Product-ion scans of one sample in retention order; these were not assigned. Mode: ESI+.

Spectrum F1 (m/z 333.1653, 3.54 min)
{"mz_values": [112.0836, 147.0443, 163.0389, 164.0678, 166.0607, 173.1269, 175.0387, 202.0754, 242.0901, 245.0903, 259.1157, 260.1272, 284.1138, 285.1025, 291.1460, 292.1518, 302.1258, 303.1287], "intensity_values": [21.4, 23.6, 19.8, 28.3, 19.8, 50.3, 26.5, 20.2, 20.2, 25.9, 69.9, 30.9, 43.0, 19.8, 100.0, 21.6, 25.7, 22.2]}

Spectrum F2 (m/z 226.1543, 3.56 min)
{"mz_values": [95.0473, 97.9880, 108.0407, 114.0702, 119.0446, 123.0562, 134.0585, 135.0414, 136.1168, 140.0438, 145.0285, 147.0404, 148.0450, 162.0204, 163.0360, 167.1060, 172.1318, 186.0482], "intensity_values": [13.3, 13.1, 12.7, 13.7, 20.6, 12.3, 17.8, 42.8, 14.3, 12.7, 26.3, 100.0, 23.2, 13.1, 63.2, 18.0, 12.7, 12.3]}

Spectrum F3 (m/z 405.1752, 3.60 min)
{"mz_values": [110.0703, 119.0865, 129.1007, 135.0384, 137.0957, 143.0833, 147.0800, 161.0941, 165.0885, 166.0924, 174.0654, 189.0851, 195.1326, 196.1407, 207.0976, 241.1442, 271.1290, 316.1353], "intensity_values": [17.3, 16.2, 19.2, 18.7, 47.6, 19.8, 23.9, 100.0, 30.8, 16.3, 16.8, 26.2, 17.3, 18.5, 17.3, 42.6, 16.8, 16.5]}

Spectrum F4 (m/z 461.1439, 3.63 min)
{"mz_values": [107.0478, 110.0711, 115.0885, 120.0821, 129.1016, 159.0861, 177.0573, 185.0593, 229.0448, 251.1117, 282.1502, 304.1521, 305.0759, 313.0734, 321.1541, 343.0772, 391.0790, 409.0895], "intensity_values": [100.0, 21.9, 24.1, 24.1, 28.8, 19.5, 24.9, 23.0, 33.6, 31.0, 20.0, 21.9, 22.1, 57.3, 26.3, 30.6, 27.3, 26.9]}

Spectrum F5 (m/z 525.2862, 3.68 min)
{"mz_values": [129.1020, 136.0728, 145.0623, 151.0380, 156.0720, 177.0532, 184.0778, 185.0890, 187.0818, 199.1826, 203.1064, 208.0664, 220.1149, 226.1198, 359.1728, 381.1750, 515.2211, 525.2875], "intensity_values": [15.1, 9.5, 6.7, 10.2, 7.2, 7.0, 6.8, 6.9, 6.7, 8.0, 6.8, 9.7, 6.9, 6.9, 7.2, 9.3, 6.7, 100.0]}

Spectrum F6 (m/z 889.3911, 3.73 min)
{"mz_values": [120.0793, 127.0871, 129.1013, 136.0755, 143.0791, 155.0801, 169.0983, 171.0750, 226.1182, 242.1120, 258.1059, 268.1288, 271.0582, 283.1416, 396.1883, 427.1949, 467.2411, 610.3083], "intensity_values": [35.5, 56.2, 100.0, 36.0, 50.4, 77.9, 44.8, 96.4, 67.8, 56.4, 34.3, 47.7, 43.8, 36.0, 44.4, 35.3, 48.7, 35.5]}

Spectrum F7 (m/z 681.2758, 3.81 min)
{"mz_values": [101.0678, 129.1021, 136.0748, 143.0770, 155.0797, 169.0968, 171.0763, 216.1350, 242.1152, 259.1042, 301.1168, 302.1182, 319.1288, 320.1297, 331.0802, 332.0833, 337.1349, 453.2042], "intensity_values": [7.8, 15.4, 10.0, 9.0, 10.9, 6.1, 16.5, 6.0, 8.1, 10.0, 34.8, 6.8, 53.4, 7.0, 100.0, 11.4, 7.2, 7.5]}

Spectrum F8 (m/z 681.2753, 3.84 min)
{"mz_values": [114.0514, 120.0785, 127.0850, 129.1009, 141.0717, 143.0816, 146.0637, 155.0792, 171.0771, 183.0759, 197.1239, 226.1217, 268.1257, 272.1279, 301.1158, 319.1299, 331.0812, 332.0846], "intensity_values": [9.9, 7.6, 9.4, 16.4, 7.9, 18.7, 7.6, 8.9, 18.1, 10.2, 10.4, 12.1, 10.3, 7.2, 19.8, 16.8, 100.0, 20.0]}

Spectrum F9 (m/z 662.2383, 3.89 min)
{"mz_values": [125.0706, 129.1016, 130.0641, 136.0736, 159.0903, 201.0709, 256.1447, 284.1366, 597.7229, 609.7162, 611.7231, 612.2286, 612.7224, 639.7333, 648.2375, 649.2400, 653.2328, 662.2364], "intensity_values": [26.1, 22.8, 76.7, 20.8, 50.0, 18.1, 55.6, 28.5, 18.8, 36.8, 39.4, 28.1, 22.9, 20.5, 30.5, 19.3, 27.0, 100.0]}

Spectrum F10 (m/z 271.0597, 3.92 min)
{"mz_values": [95.0854, 107.0830, 147.0434, 148.9959, 153.0176, 162.0528, 165.1341, 166.0426, 174.0512, 180.0732, 206.0528, 213.1203, 215.0719, 216.0737, 225.1010, 243.0647, 255.0645, 271.0586], "intensity_values": [13.3, 15.6, 18.6, 12.4, 29.6, 15.7, 14.0, 12.9, 12.4, 13.6, 12.4, 14.3, 33.4, 14.9, 15.0, 33.6, 17.5, 100.0]}

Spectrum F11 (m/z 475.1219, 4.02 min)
{"mz_values": [271.0594, 272.0626, 327.0854, 328.0864, 353.0995, 357.0954, 367.1164, 381.0957, 382.0935, 423.1101, 441.1162], "intensity_values": [100.0, 15.1, 30.0, 5.2, 5.3, 19.2, 7.3, 8.0, 4.3, 4.8, 6.8]}

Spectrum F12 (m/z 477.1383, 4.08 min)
{"mz_values": [120.0815, 147.0474, 245.0870, 255.0623, 271.0598, 272.0619, 314.0693, 327.0846, 328.0923, 353.1076, 357.0943, 358.0989, 367.1181, 381.0938, 393.0986, 405.0899, 423.1094, 441.1198], "intensity_values": [11.8, 9.4, 9.5, 9.9, 71.0, 20.9, 11.3, 100.0, 20.3, 14.7, 33.6, 12.6, 17.3, 19.2, 14.3, 13.3, 11.0, 27.4]}

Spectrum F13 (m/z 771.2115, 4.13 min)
{"mz_values": [120.0798, 155.0810, 171.0760, 175.0390, 207.0645, 208.0667, 209.0726, 226.1169, 255.0667, 283.0593, 301.0721, 367.0808, 463.1236, 651.1602, 681.1787, 705.1807, 735.1923, 754.2053], "intensity_values": [11.9, 9.1, 11.6, 14.0, 100.0, 11.5, 6.4, 6.2, 20.7, 7.0, 12.1, 8.4, 6.0, 11.2, 7.9, 10.2, 10.0, 6.2]}

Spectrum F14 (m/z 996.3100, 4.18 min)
{"mz_values": [101.0694, 120.0790, 127.0384, 129.1007, 139.0847, 143.0778, 145.0600, 155.0791, 157.1289, 167.0720, 171.0745, 177.0530, 207.1243, 212.1000, 226.1161, 255.0642, 285.0754, 327.1639], "intensity_values": [18.3, 20.8, 18.9, 100.0, 16.3, 15.6, 34.9, 24.3, 16.7, 17.6, 38.0, 17.3, 16.3, 17.4, 21.3, 31.1, 33.8, 18.1]}

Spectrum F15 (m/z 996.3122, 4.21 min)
{"mz_values": [115.0854, 129.1003, 136.0747, 155.0782, 157.0967, 169.0949, 171.0745, 219.0497, 226.1173, 233.0619, 255.0620, 271.0609, 285.0750, 285.1483, 396.1829, 834.3831, 870.3449, 976.9982], "intensity_values": [27.2, 100.0, 28.1, 39.8, 26.9, 37.4, 64.1, 29.3, 59.4, 28.8, 43.3, 40.4, 31.8, 30.8, 35.0, 28.8, 27.2, 26.7]}

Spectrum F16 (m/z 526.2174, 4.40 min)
{"mz_values": [110.0698, 129.1021, 136.0748, 151.0394, 229.1190, 231.1200, 257.1941, 277.0531, 297.1214, 325.1144, 335.0947, 336.0957, 353.1133, 354.1292, 369.1483, 385.1310, 494.1869, 495.1894], "intensity_values": [30.1, 90.0, 27.9, 35.7, 27.9, 30.8, 31.8, 31.5, 27.4, 100.0, 60.2, 25.9, 54.1, 27.6, 27.1, 27.9, 25.7, 26.2]}

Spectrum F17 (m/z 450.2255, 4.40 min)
{"mz_values": [120.0817, 129.1001, 159.0750, 161.0973, 166.0684, 173.0890, 177.0464, 181.0523, 184.0729, 202.1245, 207.0655, 233.1165, 255.1475, 257.1773, 271.0601, 272.0631, 273.0658, 287.0567], "intensity_values": [12.6, 13.3, 12.4, 16.0, 11.1, 10.7, 11.3, 12.6, 11.4, 15.6, 11.6, 12.5, 12.5, 14.6, 100.0, 71.5, 20.6, 30.5]}

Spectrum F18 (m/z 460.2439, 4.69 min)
{"mz_values": [104.0528, 109.1041, 129.1014, 135.1166, 146.0596, 175.1482, 193.1587, 211.1689, 219.0743, 255.0645, 256.0677, 284.0739, 299.0905, 300.0941, 328.1663], "intensity_values": [4.1, 4.9, 4.1, 4.7, 9.0, 10.1, 6.7, 5.8, 4.3, 100.0, 19.1, 4.4, 71.9, 7.2, 4.7]}

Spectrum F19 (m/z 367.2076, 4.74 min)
{"mz_values": [96.0825, 110.9775, 148.0477, 149.0596, 151.0371, 165.0671, 166.1274, 175.0378, 193.1818, 199.0233, 207.0649, 220.0119, 246.9944, 301.1544, 345.1783, 349.1910, 365.1958, 367.2059], "intensity_values": [15.1, 14.5, 14.1, 20.4, 18.5, 20.6, 16.5, 26.3, 13.8, 15.1, 31.0, 13.8, 15.1, 16.3, 14.3, 15.7, 38.5, 100.0]}

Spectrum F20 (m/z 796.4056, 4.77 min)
{"mz_values": [129.1010, 155.0786, 171.0748, 173.1298, 177.0531, 178.0574, 201.1214, 207.0651, 260.0683, 271.0597, 272.0627, 353.0858, 437.1070, 447.0918, 482.2254, 500.2340, 631.3294, 796.3955], "intensity_values": [17.4, 10.0, 11.3, 8.0, 21.1, 8.9, 10.4, 8.9, 43.0, 100.0, 9.7, 11.8, 8.6, 10.4, 8.6, 10.2, 8.0, 9.3]}

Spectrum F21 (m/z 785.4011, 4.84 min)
{"mz_values": [110.0710, 120.0779, 129.1015, 132.0837, 136.0777, 171.0774, 177.0555, 201.1202, 212.1013, 213.1239, 226.1141, 255.0610, 288.1322, 387.2060, 388.2103, 573.2776, 574.2789, 785.4106], "intensity_values": [52.6, 30.9, 67.3, 37.7, 30.9, 38.4, 29.6, 54.1, 32.9, 57.4, 29.2, 28.9, 35.6, 100.0, 48.4, 51.8, 42.2, 29.2]}

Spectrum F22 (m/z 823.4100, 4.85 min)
{"mz_values": [120.0792, 121.0890, 129.1012, 130.1035, 136.0768, 177.0536, 199.0721, 207.0585, 229.1104, 240.1334, 255.0711, 256.1338, 257.1249, 271.0586, 297.1133, 354.1653, 803.7276, 808.3953], "intensity_values": [61.5, 32.7, 100.0, 42.1, 68.0, 44.1, 44.6, 33.3, 35.3, 37.0, 32.3, 33.8, 37.5, 36.3, 34.3, 32.5, 38.0, 33.5]}

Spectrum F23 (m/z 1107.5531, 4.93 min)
{"mz_values": [120.0822, 129.0667, 146.0946, 186.0793, 226.1182, 227.1207, 243.1463, 257.1265, 274.0912, 354.1742, 355.1794, 439.3569, 453.3348, 454.3386, 471.3530, 482.2333, 610.2872, 692.3690], "intensity_values": [23.8, 26.4, 27.7, 26.8, 62.3, 23.4, 36.2, 49.8, 31.8, 100.0, 26.3, 35.2, 43.7, 23.3, 27.3, 50.4, 35.1, 28.6]}

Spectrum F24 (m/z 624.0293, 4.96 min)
{"mz_values": [477.9893, 540.0052, 558.0145, 622.0286], "intensity_values": [5.6, 11.1, 4.1, 100.0]}

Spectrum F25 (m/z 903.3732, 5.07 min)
{"mz_values": [129.0993, 177.0540, 188.1058, 211.1089, 213.0763, 226.1184, 229.1254, 239.1103, 240.0935, 243.1400, 271.0630, 337.1504, 350.1432, 354.1729, 355.1862, 463.1822, 464.1874, 629.3156], "intensity_values": [6.9, 4.6, 4.5, 4.2, 4.4, 14.1, 4.3, 5.6, 4.5, 5.8, 4.1, 4.3, 4.7, 8.4, 4.5, 100.0, 31.1, 5.1]}

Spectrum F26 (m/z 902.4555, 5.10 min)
{"mz_values": [101.0673, 120.0739, 129.1040, 171.0771, 218.1533, 223.0778, 226.1186, 240.0970, 257.1204, 271.0606, 354.1826, 385.1834, 463.1826, 464.1841, 465.2060, 482.2342, 535.2534, 630.2957], "intensity_values": [10.3, 11.7, 11.2, 15.9, 11.4, 12.3, 23.3, 12.0, 11.9, 11.2, 28.5, 14.3, 100.0, 28.4, 16.0, 14.2, 11.4, 12.9]}

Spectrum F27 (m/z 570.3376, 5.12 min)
{"mz_values": [104.1081, 110.0686, 147.0443, 157.0948, 173.0876, 184.0738, 185.0748, 189.0984, 258.1053, 269.0907, 368.1820, 409.0090, 445.2293, 534.3156, 552.3343, 553.3310, 568.3123, 570.3337], "intensity_values": [14.9, 10.3, 8.6, 6.6, 5.7, 100.0, 6.8, 5.4, 6.7, 5.5, 5.8, 6.0, 7.5, 9.0, 8.9, 5.3, 5.3, 7.3]}

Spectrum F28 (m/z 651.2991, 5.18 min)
{"mz_values": [110.0698, 129.1014, 181.0507, 197.1312, 266.1266, 294.0955, 297.1212, 337.1227, 338.1232, 339.1339, 369.1399, 370.1529, 436.2205, 437.2211, 462.1962, 464.2015, 494.2275, 651.2938], "intensity_values": [36.5, 44.0, 33.8, 28.5, 30.2, 31.4, 39.2, 100.0, 62.3, 33.8, 74.2, 30.2, 42.8, 39.4, 50.8, 35.0, 42.3, 37.5]}

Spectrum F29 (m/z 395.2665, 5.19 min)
{"mz_values": [150.0897, 174.0900, 178.1221, 179.1253, 202.1216, 271.1693, 339.2008, 359.2752], "intensity_values": [5.1, 5.0, 100.0, 11.8, 15.3, 5.2, 5.1, 4.1]}

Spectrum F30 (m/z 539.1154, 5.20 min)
{"mz_values": [110.0710, 120.0781, 129.1018, 137.0256, 151.0413, 161.0897, 163.0762, 185.0989, 233.1615, 244.1322, 269.0740, 291.0638, 293.2087, 453.1894, 495.1219, 498.3386, 537.2789, 537.3292], "intensity_values": [39.4, 37.9, 27.2, 23.2, 28.6, 24.8, 28.3, 40.0, 23.4, 23.9, 33.5, 100.0, 23.4, 22.9, 84.8, 22.7, 27.4, 22.7]}

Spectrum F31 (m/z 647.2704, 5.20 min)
{"mz_values": [101.0693, 129.1019, 163.0365, 204.0651, 206.0786, 215.1368, 243.1135, 255.1126, 285.1230, 303.1339, 313.1195, 337.1194, 345.1406, 458.1736, 459.1808, 460.1743, 491.2089, 599.2552], "intensity_values": [20.1, 30.7, 24.2, 31.3, 18.7, 17.0, 32.5, 20.7, 100.0, 73.5, 19.1, 16.2, 17.0, 36.7, 16.5, 17.3, 20.4, 34.9]}

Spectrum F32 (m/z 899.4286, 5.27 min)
{"mz_values": [127.0406, 129.1011, 159.0895, 177.0542, 226.1171, 228.1298, 243.1436, 257.1221, 274.0874, 288.1326, 290.1507, 354.1781, 510.2175, 564.2445, 583.2537, 750.3104, 751.3228, 753.1317], "intensity_values": [41.5, 45.1, 100.0, 44.4, 68.1, 30.5, 40.6, 43.3, 57.2, 37.1, 29.6, 63.6, 30.8, 36.7, 32.8, 36.9, 32.3, 30.1]}

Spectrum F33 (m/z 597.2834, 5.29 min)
{"mz_values": [110.0741, 129.0999, 130.0645, 136.0755, 141.1002, 159.0927, 169.0772, 177.0585, 181.0641, 188.1446, 233.1257, 234.1329, 266.1588, 273.1230, 278.1527, 318.1671, 519.7448, 560.3169], "intensity_values": [19.2, 38.0, 19.0, 26.9, 25.1, 51.1, 31.5, 21.4, 22.5, 19.4, 100.0, 26.4, 21.4, 22.7, 36.4, 18.3, 18.4, 20.8]}

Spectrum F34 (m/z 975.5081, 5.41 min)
{"mz_values": [115.0840, 163.0617, 198.1235, 199.1065, 226.1163, 233.1302, 274.0900, 337.1513, 354.1776, 355.1733, 367.1629, 412.1998, 421.3406, 437.3420, 439.3584, 455.2390, 457.3612, 458.3668], "intensity_values": [28.9, 21.7, 36.7, 22.4, 100.0, 23.4, 30.4, 33.2, 65.2, 47.1, 21.8, 22.8, 32.3, 21.6, 45.8, 23.7, 30.3, 28.1]}

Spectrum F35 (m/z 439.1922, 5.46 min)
{"mz_values": [112.9887, 114.0615, 117.0311, 143.0844, 145.0283, 149.0574, 155.1039, 177.0537, 178.0586, 248.1230, 263.0818, 265.1491, 277.0620, 287.1734, 320.2144, 351.6570, 437.2294, 439.1940], "intensity_values": [8.3, 13.6, 12.8, 12.9, 24.5, 10.2, 8.5, 100.0, 11.5, 11.8, 15.7, 9.6, 9.3, 12.5, 8.3, 10.0, 13.0, 46.8]}

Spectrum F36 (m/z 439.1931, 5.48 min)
{"mz_values": [107.0471, 114.0636, 119.0508, 132.0736, 133.0283, 145.0297, 147.0781, 149.0603, 163.9592, 177.0545, 178.0539, 215.0102, 233.1469, 265.1525, 363.1245, 424.1253, 437.2201, 439.1892], "intensity_values": [14.7, 14.7, 11.0, 13.2, 11.2, 38.4, 14.9, 12.0, 10.7, 100.0, 15.4, 13.9, 12.5, 14.7, 11.9, 11.0, 14.2, 33.5]}

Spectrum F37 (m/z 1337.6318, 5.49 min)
{"mz_values": [109.0291, 127.0387, 136.0755, 147.0617, 169.0477, 198.1234, 204.0818, 207.0648, 226.1186, 243.1441, 247.0790, 248.0862, 354.1749, 356.1565, 421.3426, 423.3626, 439.3594, 457.3720], "intensity_values": [30.1, 31.1, 37.6, 31.5, 53.4, 29.3, 33.3, 43.6, 53.0, 32.5, 86.7, 27.8, 100.0, 27.0, 30.9, 29.0, 65.2, 33.5]}

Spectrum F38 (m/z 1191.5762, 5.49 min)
{"mz_values": [109.0266, 187.0578, 198.1231, 207.0609, 217.1293, 226.1180, 229.0728, 243.1456, 247.0805, 257.1239, 326.1812, 337.1538, 342.1766, 354.1779, 457.3640, 470.2375, 564.3030, 707.3422], "intensity_values": [25.7, 25.6, 33.7, 20.7, 21.2, 87.2, 26.5, 30.4, 72.1, 24.7, 33.9, 37.0, 21.4, 100.0, 19.9, 25.3, 21.1, 20.2]}

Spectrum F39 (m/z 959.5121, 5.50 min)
{"mz_values": [136.0786, 183.1488, 198.1237, 217.1320, 226.1180, 227.1203, 243.1450, 245.1259, 268.1248, 337.1513, 339.1975, 354.1765, 355.1789, 388.7393, 451.2295, 452.2235, 457.3667, 482.2343], "intensity_values": [20.0, 15.4, 17.2, 17.9, 96.5, 24.8, 17.9, 15.2, 15.9, 18.9, 15.8, 100.0, 19.1, 14.9, 15.3, 16.1, 20.5, 15.6]}

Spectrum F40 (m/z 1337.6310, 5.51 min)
{"mz_values": [105.0162, 126.0499, 127.0401, 203.1774, 226.1194, 233.0619, 247.0782, 249.0570, 326.1776, 354.1758, 395.1223, 423.3572, 424.3657, 439.3524, 441.3719, 442.3743, 579.2830, 667.3423], "intensity_values": [42.2, 28.3, 46.1, 27.9, 62.0, 27.9, 64.4, 52.0, 27.5, 100.0, 53.9, 86.4, 40.5, 32.9, 51.4, 34.3, 28.5, 29.7]}

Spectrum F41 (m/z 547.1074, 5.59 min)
{"mz_values": [156.0314, 299.0542, 300.0562, 341.0622, 492.2751], "intensity_values": [5.7, 100.0, 18.0, 6.5, 11.1]}

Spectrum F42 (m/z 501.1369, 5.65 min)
{"mz_values": [127.0344, 135.1175, 164.1057, 187.1536, 256.0653, 265.1445, 271.0584, 272.0614, 299.0924, 300.0928, 320.2499], "intensity_values": [6.5, 4.8, 4.0, 4.3, 4.0, 6.2, 100.0, 16.2, 39.7, 8.7, 4.4]}

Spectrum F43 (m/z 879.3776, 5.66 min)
{"mz_values": [145.0307, 177.0542, 198.1242, 217.1324, 226.1199, 240.1295, 243.1481, 245.1270, 257.1254, 323.0927, 339.2002, 340.2072, 354.1774, 355.1735, 411.1958, 439.1838, 598.2959, 615.2291], "intensity_values": [18.5, 93.2, 15.6, 21.5, 82.4, 14.9, 17.7, 15.8, 21.7, 47.9, 18.4, 15.3, 100.0, 17.6, 22.2, 34.4, 21.0, 28.9]}

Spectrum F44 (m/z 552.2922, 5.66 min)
{"mz_values": [104.1077, 181.0488, 184.0723, 185.0786, 201.0029, 251.0802, 253.1892, 316.6805, 323.0895, 326.1396, 368.6595, 374.2145, 379.1654, 384.6728, 397.1765, 397.1837, 534.3156, 552.2902], "intensity_values": [30.8, 26.6, 100.0, 16.2, 29.3, 14.5, 22.1, 14.5, 25.7, 24.9, 18.6, 16.0, 18.1, 15.0, 15.8, 16.0, 20.2, 39.4]}

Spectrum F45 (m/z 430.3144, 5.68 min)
{"mz_values": [106.0659, 118.0848, 119.0854, 132.9616, 151.0704, 185.0695, 189.1184, 211.1433, 214.0423, 250.0846, 255.1286, 256.0589, 263.1681, 282.1803, 352.1868, 372.1725, 396.3651, 405.0619], "intensity_values": [8.8, 100.0, 18.6, 8.5, 8.4, 11.8, 8.5, 13.4, 8.3, 8.3, 13.6, 8.7, 8.3, 9.6, 8.5, 8.1, 12.8, 8.7]}

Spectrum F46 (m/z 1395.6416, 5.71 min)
{"mz_values": [109.0273, 127.0386, 169.0493, 226.1185, 229.0699, 271.0826, 289.0907, 290.0930, 337.2537, 339.2095, 354.1756, 422.3469, 439.3579, 458.3687, 462.2660, 579.2844, 707.3454, 951.4606], "intensity_values": [22.0, 14.5, 34.0, 24.4, 33.3, 9.8, 100.0, 12.4, 9.9, 11.3, 30.2, 13.8, 15.6, 12.2, 12.5, 12.1, 10.2, 9.9]}

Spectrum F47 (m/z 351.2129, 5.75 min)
{"mz_values": [97.0976, 99.0172, 122.0620, 153.0929, 167.0701, 173.1780, 174.0880, 183.1145, 184.1259, 187.1167, 275.2100, 290.1629, 292.1631, 306.0994, 323.1342, 335.2230, 349.2006, 351.2153], "intensity_values": [8.0, 7.9, 8.8, 8.2, 9.6, 8.6, 9.5, 15.0, 8.2, 8.8, 8.2, 9.2, 9.9, 8.4, 9.0, 8.3, 21.0, 100.0]}

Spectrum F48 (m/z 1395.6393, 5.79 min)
{"mz_values": [109.0278, 127.0383, 159.0254, 163.0597, 169.0484, 187.0595, 211.0592, 226.1171, 229.0694, 230.0744, 289.0909, 290.0925, 354.1769, 421.3442, 422.3397, 439.3587, 457.3668, 462.2645], "intensity_values": [9.2, 10.5, 6.1, 10.1, 28.8, 11.8, 10.0, 13.0, 45.5, 6.5, 100.0, 12.4, 14.5, 7.4, 6.0, 18.3, 12.0, 8.5]}

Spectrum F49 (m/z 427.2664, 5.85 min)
{"mz_values": [111.0781, 118.0826, 144.9761, 149.0615, 164.0662, 173.0968, 175.0741, 241.1922, 249.1917, 262.0620, 269.1372, 278.1033, 298.1879, 305.0627, 366.2180, 421.1936, 425.2501, 427.2639], "intensity_values": [9.4, 14.6, 7.7, 9.2, 8.7, 7.8, 7.8, 8.2, 8.1, 7.8, 7.8, 8.0, 9.1, 8.7, 8.2, 8.5, 20.8, 100.0]}

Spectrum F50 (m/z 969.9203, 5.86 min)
{"mz_values": [171.1131, 177.0867, 199.1079, 209.0912, 226.1166, 240.1010, 243.1446, 245.1251, 257.1191, 274.1384, 326.1815, 339.1995, 354.1760, 355.1787, 373.1807, 451.2338, 453.3329, 969.9274], "intensity_values": [22.7, 21.6, 18.0, 24.0, 100.0, 19.7, 26.0, 25.5, 19.2, 26.3, 21.1, 26.1, 79.5, 26.2, 18.8, 19.3, 20.0, 28.6]}

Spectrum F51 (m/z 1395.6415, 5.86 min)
{"mz_values": [109.0280, 127.0366, 129.0660, 169.0506, 187.0601, 198.1238, 226.1175, 229.0689, 243.1426, 257.1251, 289.0917, 290.0927, 354.1779, 439.3561, 451.2275, 457.3678, 462.2619, 711.3636], "intensity_values": [15.7, 16.3, 9.4, 21.5, 10.6, 9.6, 40.7, 55.3, 13.4, 9.6, 100.0, 12.1, 34.0, 18.6, 9.7, 26.6, 19.5, 10.2]}

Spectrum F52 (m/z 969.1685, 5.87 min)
{"mz_values": [110.0724, 120.0783, 183.1486, 198.1194, 209.0872, 217.1368, 218.1335, 226.1178, 239.1073, 243.1409, 274.1393, 337.1498, 339.1981, 354.1782, 451.2299, 462.2620, 482.2319, 598.2925], "intensity_values": [15.0, 19.2, 14.5, 20.4, 24.1, 20.6, 14.7, 68.2, 13.8, 17.6, 42.5, 22.2, 19.0, 100.0, 16.3, 16.2, 13.4, 21.1]}

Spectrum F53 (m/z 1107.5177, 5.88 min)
{"mz_values": [159.0915, 169.0759, 198.1213, 217.1318, 226.1176, 243.1431, 318.1762, 337.1461, 354.1767, 355.1768, 401.1830, 419.1896, 421.3470, 439.3539, 588.2542, 598.2899, 701.3294, 719.3405], "intensity_values": [39.2, 33.9, 24.2, 24.7, 87.9, 32.7, 52.4, 30.0, 100.0, 27.6, 29.2, 36.3, 25.0, 48.3, 25.5, 27.1, 26.9, 24.4]}

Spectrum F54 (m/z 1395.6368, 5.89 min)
{"mz_values": [109.0272, 127.0381, 163.0583, 169.0481, 170.0515, 226.1185, 229.0693, 289.0899, 290.0940, 354.1760, 355.1782, 421.1326, 421.3438, 439.3531, 440.3591, 451.2251, 457.3647, 458.3692], "intensity_values": [31.3, 17.9, 21.1, 100.0, 21.8, 40.2, 70.7, 91.5, 16.8, 21.4, 13.3, 29.8, 35.4, 66.7, 31.8, 15.5, 39.7, 14.9]}

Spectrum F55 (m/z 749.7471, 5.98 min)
{"mz_values": [120.0816, 159.0902, 185.0925, 189.0307, 217.1336, 236.1011, 245.1261, 256.1413, 284.1360, 328.1651, 433.2109, 437.1209, 577.1619, 650.2322, 685.2200, 692.7457, 727.7386, 749.7427], "intensity_values": [52.2, 38.9, 35.0, 32.6, 100.0, 27.6, 74.5, 72.6, 46.7, 42.1, 44.1, 28.5, 33.1, 28.5, 27.4, 31.7, 27.2, 51.4]}

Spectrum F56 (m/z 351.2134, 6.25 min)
{"mz_values": [133.1063, 150.0887, 153.0609, 162.0635, 182.0415, 199.0821, 201.1655, 206.1786, 226.0721, 238.1665, 239.1903, 244.0970, 260.1517, 281.1400, 305.1252, 313.1805, 349.1958, 351.2132], "intensity_values": [11.9, 11.4, 12.2, 11.9, 11.5, 11.2, 11.0, 11.2, 11.5, 12.6, 15.7, 17.5, 11.2, 13.3, 11.9, 11.5, 25.2, 100.0]}

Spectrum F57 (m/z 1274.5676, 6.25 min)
{"mz_values": [115.0865, 120.0796, 136.0773, 198.1215, 226.1184, 233.1297, 240.0958, 257.1233, 339.2024, 340.1558, 354.1762, 451.2273, 470.2371, 471.2361, 486.2366, 551.3646, 712.3604, 776.4868], "intensity_values": [23.6, 40.6, 22.5, 34.1, 100.0, 22.8, 23.2, 35.7, 25.2, 23.7, 28.1, 31.0, 17.2, 17.4, 19.6, 32.6, 17.2, 17.2]}

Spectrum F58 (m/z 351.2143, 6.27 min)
{"mz_values": [117.0703, 133.0329, 136.0918, 137.0967, 138.1263, 143.1058, 160.1160, 165.0645, 183.0257, 233.1955, 261.0224, 282.1304, 331.1869, 333.2001, 335.1502, 335.2049, 349.1969, 351.2129], "intensity_values": [7.9, 8.9, 9.2, 7.7, 7.9, 8.0, 8.8, 8.5, 8.9, 7.7, 7.8, 8.0, 7.8, 23.6, 7.9, 7.9, 21.2, 100.0]}

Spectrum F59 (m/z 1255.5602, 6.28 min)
{"mz_values": [115.0836, 120.0789, 198.1216, 226.1184, 227.1246, 233.1271, 240.0968, 337.1507, 339.2044, 354.1783, 441.2109, 451.2240, 482.2493, 551.3590, 595.3167, 599.3110, 695.3497, 829.9193], "intensity_values": [20.8, 20.2, 33.7, 100.0, 25.7, 21.8, 31.3, 27.3, 25.0, 43.9, 18.5, 35.0, 18.7, 24.9, 22.7, 19.8, 19.1, 18.5]}

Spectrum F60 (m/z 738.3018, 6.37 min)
{"mz_values": [109.0274, 127.0397, 129.1021, 169.0491, 177.0530, 201.0016, 243.0114, 331.1003, 387.0638, 423.0820, 458.7307, 479.2273, 479.7320, 488.2339, 488.7357, 497.0814, 557.1094, 573.3369], "intensity_values": [67.9, 36.5, 29.7, 100.0, 23.2, 32.0, 30.1, 28.4, 25.8, 41.1, 22.6, 36.3, 23.9, 50.1, 40.4, 85.1, 34.8, 33.6]}

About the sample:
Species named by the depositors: Mus musculus
MS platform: maXis
Preparation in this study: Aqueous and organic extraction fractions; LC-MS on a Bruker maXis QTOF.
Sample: extract: aqueous; material: chow diet
Title: Mouse dataset
